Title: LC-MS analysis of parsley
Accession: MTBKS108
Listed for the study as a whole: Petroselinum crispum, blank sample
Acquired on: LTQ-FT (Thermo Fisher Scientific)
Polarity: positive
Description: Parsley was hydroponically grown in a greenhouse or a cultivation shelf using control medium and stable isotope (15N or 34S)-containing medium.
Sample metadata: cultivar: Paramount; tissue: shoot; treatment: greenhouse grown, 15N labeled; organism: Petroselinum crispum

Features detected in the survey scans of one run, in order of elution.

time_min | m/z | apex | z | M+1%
64.35 | 705.1813 | 3.2e4 | 1 | 38
65.14 | 183.0861 | 3.8e4 | - | -
65.21 | 887.4345 | 2.5e4 | 1 | 49
65.44 | 537.2643 | 3.9e4 | - | -
65.51 | 649.3426 | 5.8e4 | 1 | 33
66.07 | 929.4450 | 3.2e4 | 1 | 50
66.40 | 319.2971 | 7.0e4 | 1 | 18
66.48 | 1019.4902 | 5.7e4 | 1 | 53
67.11 | 931.4733 | 2.8e4 | 1 | 43
67.15 | 183.0860 | 3.7e4 | 1 | 11
67.19 | 769.3997 | 2.3e4 | - | -
67.26 | 957.4409 | 2.4e4 | 1 | 50
67.30 | 822.4477 | 3.0e4 | 1 | 48
67.68 | 991.4952 | 5.0e4 | 1 | 62
67.76 | 843.4445 | 2.7e4 | 1 | 48
68.13 | 622.3644 | 2.7e4 | 1 | 14
68.17 | 490.2859 | 4.9e4 | 1 | 19
68.21 | 534.3121 | 2.6e4 | 1 | 15
68.25 | 446.2597 | 5.5e4 | 1 | 17
68.43 | 402.2335 | 2.4e4 | 1 | 19
68.64 | 183.0862 | 3.9e4 | - | -
69.34 | 957.4900 | 4.5e4 | 1 | 52
69.89 | 183.0865 | 3.4e4 | - | -
69.93 | 632.3638 | 3.7e4 | - | -
70.08 | 579.3160 | 2.3e4 | 1 | 33
70.20 | 228.1956 | 2.5e4 | - | -
70.32 | 553.2489 | 1.2e5 | 1 | 30
70.47 | 228.1958 | 6.7e4 | 1 | 14
70.61 | 957.4902 | 3.7e4 | 1 | 50
70.68 | 651.3218 | 4.0e4 | 1 | 38
71.25 | 587.2426 | 4.8e4 | 1 | 37
71.43 | 183.0859 | 3.5e4 | - | -
71.75 | 218.0525 | 3.0e4 | - | -
71.95 | 526.2313 | 2.5e4 | - | -
71.95 | 581.6136 | 2.2e4 | - | -
71.99 | 581.6214 | 2.7e4 | - | -
71.99 | 650.0383 | 2.6e4 | - | -
71.99 | 613.9331 | 2.2e4 | - | -
72.02 | 497.3104 | 3.8e4 | 1 | 30
72.05 | 659.3632 | 6.1e4 | 1 | 37
72.05 | 353.2683 | 4.0e4 | 1 | 23
72.05 | 515.3209 | 2.4e4 | - | -
72.05 | 526.2147 | 2.2e4 | - | -
72.44 | 183.0863 | 3.6e4 | - | -
72.98 | 425.1359 | 6.8e4 | 1 | 21
72.98 | 209.0808 | 2.7e4 | 1 | 12
73.01 | 249.2058 | 4.1e4 | - | -
73.12 | 266.2325 | 5.4e4 | 1 | 14
73.12 | 249.2060 | 4.9e4 | - | -
73.12 | 615.4039 | 3.5e4 | 1 | 48
73.22 | 491.3000 | 2.6e4 | 1 | 37
73.25 | 990.5995 | 3.4e4 | 1 | 49
73.29 | 325.2371 | 1.0e5 | 1 | 27
73.29 | 487.2898 | 9.1e4 | 1 | 24
73.29 | 509.2717 | 3.4e4 | 1 | 22
73.35 | 526.2041 | 2.9e4 | - | -
73.35 | 690.6385 | 2.2e4 | - | -
73.35 | 480.4482 | 2.2e4 | - | -
73.39 | 525.2459 | 4.0e4 | - | -
73.45 | 442.0252 | 2.3e4 | - | -
73.49 | 581.6106 | 6.0e4 | - | -
73.49 | 694.4002 | 3.3e4 | - | -
73.49 | 613.9335 | 2.6e4 | - | -
73.52 | 253.0885 | 1.1e5 | 1 | 8
73.52 | 526.2215 | 5.9e4 | - | -
73.52 | 650.0360 | 5.4e4 | - | -
73.52 | 480.4666 | 4.2e4 | - | -
73.55 | 581.5951 | 5.5e4 | - | -
73.55 | 526.2092 | 5.1e4 | - | -
73.55 | 253.0796 | 4.8e4 | - | -
73.55 | 650.0152 | 4.7e4 | - | -
73.55 | 613.9055 | 4.2e4 | - | -
73.55 | 480.4537 | 3.9e4 | - | -
73.55 | 736.6814 | 3.3e4 | - | -
73.55 | 552.5211 | 3.0e4 | - | -
73.55 | 442.0171 | 2.5e4 | - | -
73.59 | 526.2252 | 5.5e4 | - | -
73.59 | 613.9216 | 4.8e4 | - | -
73.59 | 690.6590 | 4.1e4 | - | -
73.59 | 552.5315 | 3.4e4 | - | -
73.59 | 442.0305 | 3.0e4 | - | -
73.59 | 776.2156 | 2.9e4 | 2 | 49
73.59 | 409.2876 | 2.3e4 | - | -
73.62 | 526.2159 | 5.0e4 | - | -
73.66 | 581.6241 | 4.9e4 | - | -
73.66 | 526.2346 | 4.4e4 | - | -
73.69 | 581.6321 | 4.7e4 | - | -
73.69 | 526.2403 | 4.5e4 | - | -
73.69 | 650.0526 | 4.2e4 | - | -
73.69 | 513.2529 | 3.1e4 | - | -
73.69 | 736.7242 | 2.8e4 | - | -
73.69 | 552.5520 | 2.6e4 | - | -
73.72 | 477.2739 | 4.1e4 | 1 | 23
73.72 | 480.4783 | 2.8e4 | - | -
73.86 | 768.4587 | 4.5e4 | 1 | 43
73.89 | 183.0859 | 3.7e4 | - | -
74.11 | 724.4321 | 8.9e4 | 1 | 28
74.14 | 183.0860 | 3.6e4 | 1 | 6
74.18 | 277.1797 | 2.3e4 | 1 | 16
74.35 | 521.3417 | 2.8e4 | 1 | 31
